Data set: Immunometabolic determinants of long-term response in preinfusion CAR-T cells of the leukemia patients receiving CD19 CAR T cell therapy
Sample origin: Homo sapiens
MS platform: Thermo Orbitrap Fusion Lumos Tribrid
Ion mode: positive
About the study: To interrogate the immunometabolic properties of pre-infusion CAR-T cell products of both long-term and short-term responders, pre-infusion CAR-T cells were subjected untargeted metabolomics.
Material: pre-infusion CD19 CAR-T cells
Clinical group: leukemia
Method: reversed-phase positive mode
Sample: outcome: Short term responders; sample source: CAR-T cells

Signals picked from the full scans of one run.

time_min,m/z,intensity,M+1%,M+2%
11.12,215.104,6.3e5,-,-
11.12,162.102,6.0e5,-,-
11.12,941.777,6.0e5,47,-
11.12,167.129,5.9e5,-,-
11.12,218.140,5.9e5,-,-
11.12,486.452,5.9e5,-,-
11.12,1000.287,5.7e5,-,-
11.12,256.131,5.6e5,-,-
11.12,169.108,5.3e5,-,-
11.12,270.146,5.2e5,-,-
11.12,164.093,5.2e5,-,-
11.12,206.140,5.2e5,-,-
11.12,219.135,5.1e5,-,-
11.12,174.077,5.1e5,-,-
11.12,139.098,5.0e5,-,-
11.12,152.118,5.0e5,-,-
11.12,140.118,4.9e5,-,-
11.12,191.129,4.8e5,-,-
11.12,158.071,4.8e5,-,-
11.12,851.252,4.8e5,-,-
11.12,258.146,4.8e5,-,-
11.12,208.119,4.8e5,-,-
11.12,932.795,4.8e5,-,-
11.12,187.098,4.7e5,-,-
11.12,209.103,4.7e5,-,-
11.12,195.088,4.6e5,-,-
11.12,179.129,4.5e5,-,-
11.12,173.082,4.5e5,-,-
11.12,245.151,4.3e5,-,-
11.12,206.103,4.2e5,-,-
11.12,115.050,4.2e5,-,-
11.12,193.108,4.1e5,-,-
11.12,255.135,4.0e5,-,-
11.12,123.092,4.0e5,-,-
11.12,241.120,3.8e5,-,-
11.12,257.151,3.6e5,-,-
11.12,230.140,3.6e5,-,-
11.12,133.076,3.5e5,-,-
11.12,283.141,3.4e5,-,-
11.12,233.151,3.4e5,-,-
11.12,159.066,3.4e5,-,-
11.12,107.060,3.4e5,-,-
11.12,228.124,3.3e5,-,-
11.12,244.131,3.3e5,-,-
11.12,121.076,3.2e5,-,-
11.12,272.162,3.2e5,-,-
11.12,227.104,3.2e5,-,-
11.12,895.734,3.2e5,49,-
11.12,913.744,3.1e5,57,-
11.12,268.131,3.1e5,-,-
11.12,944.760,3.1e5,-,-
11.12,297.157,3.1e5,-,-
11.12,147.067,3.0e5,-,-
11.12,153.077,2.9e5,-,-
11.12,282.146,2.8e5,-,-
11.12,259.130,2.8e5,-,-
11.12,898.753,2.8e5,-,-
11.12,939.760,2.8e5,48,-
11.12,284.162,2.6e5,-,-
11.12,295.142,2.6e5,-,-
11.12,158.092,2.6e5,-,-
11.12,247.130,2.6e5,-,-
11.12,911.730,2.6e5,48,-
11.12,309.157,2.6e5,-,-
11.12,203.129,2.6e5,-,-
11.12,201.113,2.6e5,-,-
11.12,232.119,2.5e5,-,-
11.12,207.124,2.5e5,-,-
11.12,168.113,2.4e5,-,-
11.12,162.077,2.3e5,-,-
11.12,205.120,2.2e5,-,-
11.12,184.108,2.2e5,-,-
11.12,617.514,2.2e5,-,-
11.12,186.077,2.2e5,-,-
11.12,236.114,2.2e5,-,-
11.12,233.115,2.1e5,-,-
11.12,135.092,2.1e5,-,-
11.12,855.741,2.1e5,-,-
11.12,976.823,2.0e5,-,-
11.12,119.060,2.0e5,-,-
11.12,226.109,2.0e5,-,-
11.12,193.145,2.0e5,-,-
11.12,199.098,1.9e5,-,-
11.12,1002.286,1.9e5,73,-
11.12,284.240,1.9e5,-,-
11.12,203.112,1.9e5,-,-
11.12,205.108,1.9e5,-,-
11.12,929.779,1.9e5,-,-
11.12,1154.027,1.8e5,-,-
11.12,232.156,1.8e5,-,-
11.12,871.735,1.8e5,-,-
11.12,253.119,1.8e5,-,-
11.12,1147.327,1.8e5,-,-
11.12,194.092,1.7e5,-,-
11.12,854.248,1.7e5,-,-
11.12,259.167,1.7e5,-,-
11.12,212.093,1.7e5,-,-
11.12,205.145,1.7e5,-,-
11.12,971.729,1.6e5,98,-
11.13,336.326,8.0e5,25,-
11.15,943.757,4.8e5,-,-
11.15,880.746,2.6e5,-,-
11.15,889.745,2.6e5,-,-
11.15,202.089,1.7e5,-,-
11.18,149.023,1.5e6,6,-
11.21,137.082,7.4e5,-,-
11.21,124.091,2.1e5,-,-
11.22,752.563,2.0e5,-,-
11.22,214.253,1.8e5,-,-
11.23,647.459,3.5e5,-,-
11.23,684.203,2.5e5,-,-
11.23,473.318,1.9e5,-,-
11.23,685.204,1.8e5,68,-
11.24,861.664,2.6e5,-,-
11.24,124.092,2.1e5,-,-
11.25,138.102,1.4e6,-,-
11.25,150.103,1.4e6,-,-
11.25,169.108,1.1e6,-,-
11.25,204.124,9.4e5,-,-
11.25,170.092,7.7e5,-,-
11.25,998.288,6.5e5,93,-
11.25,167.129,5.7e5,-,-
11.25,242.115,5.7e5,-,-
11.25,195.088,5.3e5,-,-
11.25,179.129,4.9e5,-,-
11.25,123.067,4.2e5,-,-
11.25,140.118,4.0e5,-,-
11.25,152.118,3.9e5,-,-
11.25,219.135,3.9e5,-,-
11.25,1001.287,3.7e5,-,-
11.25,164.101,3.5e5,-,-
11.25,194.104,3.3e5,-,-
11.25,282.146,2.0e5,-,-
11.25,114.102,1.9e5,-,-
11.25,193.145,1.9e5,-,-
11.25,166.109,1.8e5,-,-
11.25,840.654,1.6e5,-,-
11.25,818.140,1.6e5,-,-
11.32,976.824,1.8e5,-,-
11.34,123.066,3.6e5,-,-
11.34,272.162,2.0e5,-,-
11.34,155.129,2.0e5,-,-
11.34,168.113,1.7e5,-,-
11.37,144.982,7.6e5,-,-
11.37,178.284,3.4e5,-,-
11.37,146.980,3.4e5,-,-
11.37,158.154,2.6e5,-,-
11.37,202.063,2.3e5,-,-
11.37,201.070,2.0e5,-,-
11.42,758.222,2.9e5,63,53
11.42,898.787,2.0e5,-,-
11.42,746.607,1.8e5,-,-
11.42,852.795,1.8e5,-,-
11.42,905.759,1.7e5,-,-
11.42,853.726,1.7e5,-,-
11.43,165.077,6.5e5,-,-
11.43,214.109,4.4e5,-,-
11.43,139.074,3.8e5,-,-
11.43,183.088,3.6e5,-,-
11.43,191.093,2.5e5,-,-
11.43,706.369,2.4e5,-,-
11.43,182.985,1.7e5,-,-
11.44,138.102,1.3e6,-,-
11.44,179.093,1.3e6,-,-
11.44,137.082,1.2e6,-,-
11.44,134.071,8.3e5,-,-
11.44,200.093,7.7e5,-,-
11.44,138.066,7.1e5,-,-
11.44,120.056,5.2e5,-,-
11.44,135.079,4.6e5,-,-
11.44,121.063,4.6e5,-,-
11.44,125.082,4.2e5,-,-
11.44,107.060,4.1e5,-,-
11.44,177.077,3.8e5,-,-
11.44,173.082,3.7e5,-,-
11.44,108.056,3.5e5,-,-
11.44,241.120,3.2e5,-,-
11.44,147.067,3.1e5,-,-
11.44,159.066,3.0e5,-,-
11.44,160.074,2.7e5,-,-
11.44,268.131,2.4e5,-,-
11.44,178.134,2.2e5,-,-
11.44,284.295,1.9e5,-,-
11.44,132.056,1.8e5,-,-
11.44,186.077,1.8e5,-,-
11.44,174.090,1.8e5,-,-
11.44,133.076,1.7e5,-,-
11.44,204.088,1.6e5,-,-
11.44,137.071,1.6e5,-,-
11.45,352.340,4.1e5,27,-
11.45,1073.307,2.8e5,-,-
11.45,133.063,2.1e5,-,-
11.46,178.285,2.6e5,-,-
11.49,401.342,5.9e5,30,-
11.49,454.426,2.2e5,-,-
11.50,203.104,5.4e5,-,-
11.50,258.146,2.6e5,-,-
11.50,158.071,1.9e5,-,-
11.50,153.077,1.6e5,-,-
11.53,125.071,7.1e5,-,-
11.53,109.076,5.3e5,-,-
11.54,1194.816,6.6e5,69,23
11.55,202.089,2.0e5,-,-
11.61,355.070,9.3e5,24,20
11.61,512.468,8.7e5,48,-
11.61,885.751,6.6e5,56,-
11.61,429.089,6.4e5,41,19
11.61,371.101,6.3e5,31,-
11.61,445.120,6.2e5,33,19
11.61,776.233,5.9e5,66,-
11.61,926.268,5.2e5,-,-
11.61,925.271,5.2e5,-,-
11.61,852.249,4.9e5,59,42
11.61,735.573,4.4e5,-,-
11.61,780.388,4.2e5,77,47
11.61,1074.304,4.1e5,67,37
11.61,1072.308,3.5e5,-,-
11.61,931.792,3.5e5,-,-
11.61,783.571,3.3e5,-,-
11.61,604.538,3.3e5,-,-
11.61,944.760,3.0e5,-,-
11.61,1148.325,2.9e5,-,-
11.61,248.059,2.7e5,-,-
11.61,928.268,2.7e5,-,-
11.61,855.408,2.7e5,-,-
11.61,975.820,2.6e5,-,-
11.61,924.829,2.4e5,78,-
11.61,1146.325,2.3e5,73,-
11.61,802.632,2.3e5,-,-
11.61,906.192,2.2e5,-,-
11.61,927.839,2.2e5,-,-
11.61,299.062,2.0e5,-,-
11.61,781.121,2.0e5,-,-
11.61,922.825,1.9e5,-,-
11.61,929.779,1.9e5,88,-
11.61,869.173,1.8e5,-,-
11.61,637.469,1.8e5,-,-
11.61,961.803,1.8e5,66,-
11.61,853.726,1.8e5,-,-
11.61,281.051,1.7e5,-,-
11.61,659.482,1.7e5,-,-
11.62,124.092,2.8e5,-,-
11.62,125.095,2.0e5,-,-
11.62,129.066,4.1e5,-,-
11.63,178.285,6.7e5,-,-
11.63,215.104,3.8e5,-,-
11.63,139.098,3.5e5,-,-
11.63,169.108,3.4e5,-,-
11.69,483.405,1.6e5,-,-
11.70,111.092,1.3e6,7,-
11.70,124.091,2.9e5,-,-
11.71,780.620,2.0e5,-,-
11.73,112.050,3.8e5,-,-
11.73,125.084,3.1e5,-,-
11.73,846.658,2.1e5,112,-
11.73,124.092,2.0e5,-,-
11.73,817.639,1.7e5,-,-
11.73,926.835,2.7e5,-,-
11.73,964.816,2.1e5,-,-
11.73,868.671,2.1e5,-,-
11.73,905.690,2.0e5,-,-
11.73,549.416,2.0e5,-,-
11.73,933.796,1.9e5,-,-
11.73,963.719,1.8e5,-,-
11.73,942.209,1.7e5,-,-
11.73,202.088,1.7e5,-,-
11.74,865.786,1.3e6,-,-
11.74,880.797,1.3e6,66,-
11.74,512.468,5.8e5,43,-
11.74,970.864,4.4e5,65,-
11.74,854.407,2.9e5,-,-
11.74,912.815,2.7e5,-,-
11.74,825.148,2.1e5,-,-
11.74,928.205,2.0e5,-,-
11.74,856.406,1.9e5,-,-
11.74,309.279,1.9e5,-,-
11.74,1058.917,1.8e5,76,-
11.74,986.237,1.7e5,-,-
11.74,949.715,1.6e5,112,-
11.75,486.452,2.8e5,-,-
11.77,857.759,3.6e5,-,-
11.77,867.789,3.4e5,-,-
11.77,918.812,2.6e5,-,-
11.77,855.742,2.4e5,-,-
11.77,700.600,2.2e5,-,-
11.77,927.703,2.2e5,-,-
11.77,803.135,2.1e5,-,-
11.77,529.498,2.0e5,-,-
11.77,954.834,1.9e5,-,-
11.77,869.174,1.8e5,-,-
11.77,935.809,1.8e5,-,-
11.77,593.599,1.6e5,-,-
11.77,972.231,1.6e5,-,-
11.78,178.283,6.5e5,-,-
11.78,284.240,1.6e5,-,-
11.80,866.788,8.7e5,-,-
11.80,882.810,8.4e5,-,-
11.80,566.570,4.8e5,-,-
11.80,937.825,3.7e5,-,-
11.80,699.596,3.4e5,-,-
11.80,824.767,3.3e5,44,-
11.80,591.499,2.3e5,-,-
11.80,1014.890,2.3e5,-,-
11.80,265.253,2.1e5,-,-
11.80,909.796,2.1e5,-,-
11.80,192.944,1.9e5,-,-
11.80,930.779,1.9e5,-,-
11.80,339.345,1.8e5,-,-
11.80,1149.072,1.6e5,-,-
11.82,343.131,2.2e5,-,-
11.84,483.405,2.6e5,-,-
11.84,137.096,1.9e5,-,-
11.85,575.504,1.4e6,43,-
11.85,910.807,1.4e6,-,-
11.85,601.520,1.2e6,43,-
11.85,872.770,1.2e6,60,-
11.85,904.830,1.1e6,52,-
11.85,565.567,1.1e6,-,-
11.85,822.755,8.6e5,63,-
11.85,892.795,6.7e5,55,23
11.85,619.530,6.3e5,44,-
11.85,938.802,6.1e5,-,-
11.85,890.780,5.0e5,67,-
11.85,593.514,4.7e5,-,-
11.85,846.755,4.0e5,53,-
11.85,549.488,3.9e5,-,-
11.85,898.786,3.8e5,79,-
11.85,617.514,3.1e5,49,-
11.85,904.762,2.3e5,-,-
11.85,864.766,2.1e5,-,-
11.85,884.785,2.1e5,68,-
11.85,1150.076,1.9e5,-,-
11.85,796.738,1.9e5,-,-
11.85,919.813,1.9e5,-,-
11.85,523.472,1.8e5,-,-
11.85,928.834,1.8e5,-,-
11.85,889.774,1.6e5,-,-
11.86,551.504,6.7e5,35,-
11.86,632.634,2.7e5,-,-
11.87,686.202,1.6e5,-,-
11.88,936.822,4.6e5,-,-
11.88,684.203,2.6e5,-,-
11.88,612.183,2.4e5,-,-
11.88,862.787,2.0e5,-,-
11.89,107.967,6.2e5,-,-
11.90,887.767,1.1e6,-,-
11.90,357.147,9.6e5,17,-
11.90,867.545,4.5e5,37,-
11.90,736.543,4.1e5,-,-
11.90,610.623,3.1e5,-,-
11.90,773.625,1.8e5,-,-
11.91,178.286,7.6e5,-,-
11.91,911.810,7.4e5,-,-
11.91,939.806,4.5e5,52,-
11.91,923.838,4.4e5,-,-
11.91,883.815,3.8e5,-,-
11.91,908.788,3.4e5,-,-
11.91,932.794,3.3e5,-,-
11.91,921.824,3.0e5,50,-
11.91,906.773,2.7e5,79,-
11.91,815.633,2.6e5,-,-
11.91,934.806,2.5e5,-,-
11.91,801.620,2.4e5,-,-
11.91,883.772,2.2e5,-,-
11.91,594.518,2.1e5,-,-
11.91,737.580,2.0e5,-,-
11.91,911.730,1.6e5,-,-
11.93,774.542,5.4e5,50,-
11.93,790.536,5.2e5,52,-
11.93,801.583,4.6e5,-,-
11.93,878.699,3.3e5,63,-
11.93,796.624,3.3e5,59,-
11.93,721.594,2.6e5,-,-
11.93,858.764,2.5e5,-,-
11.93,756.829,2.4e5,-,-
11.93,152.047,2.2e5,-,-
11.93,754.595,2.2e5,-,-
11.93,826.595,2.1e5,-,-
11.93,705.589,1.6e5,-,-
11.93,770.604,1.6e5,-,-
11.94,748.528,1.3e6,48,-
11.94,811.669,1.2e6,59,-
11.94,785.654,9.5e5,-,-
11.94,243.942,9.2e5,-,-
11.94,832.584,7.7e5,50,-
11.94,792.554,7.0e5,47,-
11.94,740.523,6.5e5,40,-
11.94,759.638,6.4e5,-,-
11.94,788.520,6.2e5,45,-
11.94,770.509,5.9e5,48,-
11.94,828.611,5.5e5,65,-
11.94,730.538,4.7e5,-,-
11.94,800.616,4.3e5,-,-
11.94,742.537,3.9e5,47,-
11.94,772.621,3.6e5,-,-
11.94,640.652,3.1e5,-,-
11.94,814.536,2.9e5,-,-
11.94,771.649,2.7e5,-,-
11.94,685.204,2.4e5,-,-
11.94,823.668,2.3e5,-,-
